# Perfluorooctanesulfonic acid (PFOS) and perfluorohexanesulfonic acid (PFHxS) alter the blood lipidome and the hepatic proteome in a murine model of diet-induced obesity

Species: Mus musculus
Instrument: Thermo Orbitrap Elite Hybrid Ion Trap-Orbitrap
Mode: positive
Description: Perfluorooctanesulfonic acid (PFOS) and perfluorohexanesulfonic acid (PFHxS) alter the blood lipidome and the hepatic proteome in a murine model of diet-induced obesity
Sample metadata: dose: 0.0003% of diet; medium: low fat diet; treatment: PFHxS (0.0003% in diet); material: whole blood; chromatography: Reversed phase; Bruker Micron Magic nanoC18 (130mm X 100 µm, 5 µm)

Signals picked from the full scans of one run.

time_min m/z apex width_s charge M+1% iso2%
20.17 450.873 8.1e2 8 - - -
20.17 371.316 7.1e2 62 - - -
20.20 452.870 1.1e3 18 - - -
20.28 473.236 1.3e3 37 - - -
20.31 521.257 1.0e4 13 1 23 4
20.31 499.275 6.3e3 13 1 27 -
20.31 516.302 5.9e3 15 1 25 -
20.31 888.819 6.6e2 24 - - -
20.33 374.098 6.2e2 48 - - -
20.36 759.222 6.2e2 14 - - -
20.39 566.287 6.4e2 30 - - -
20.44 476.307 9.4e3 10 1 22 -
20.44 481.262 8.5e3 10 1 20 -
20.44 459.280 6.2e3 10 1 22 -
20.44 661.850 8.1e2 119 - - -
20.44 465.143 6.1e2 25 - - -
20.54 391.284 1.3e3 59 - - -
20.54 381.022 1.3e3 17 - - -
20.60 797.825 7.4e2 25 - - -
20.63 667.867 9.2e2 44 - - -
20.63 381.189 7.5e2 26 - - -
20.63 781.824 6.5e2 10 - - -
20.63 702.863 6.2e2 20 - - -
20.63 652.146 6.2e2 62 - - -
20.70 430.888 2.4e3 12 - - -
20.77 356.074 1.2e3 59 - - -
20.91 516.301 7.4e2 10 - - -
20.98 499.275 8.9e2 17 - - -
21.04 399.199 2.1e3 159 - - -
21.06 355.085 2.2e3 17 - - -
21.06 710.417 6.5e2 35 - - -
21.06 405.210 6.3e2 22 - - -
21.06 917.799 6.2e2 63 - - -
21.11 565.072 6.2e2 48 - - -
21.14 520.333 1.2e4 11 1 25 -
21.14 503.306 8.9e3 9 1 24 -
21.14 525.288 8.2e3 11 1 26 -
21.14 470.099 6.1e2 19 - - -
21.20 730.827 7.5e2 37 - - -
21.22 376.899 6.8e2 57 - - -
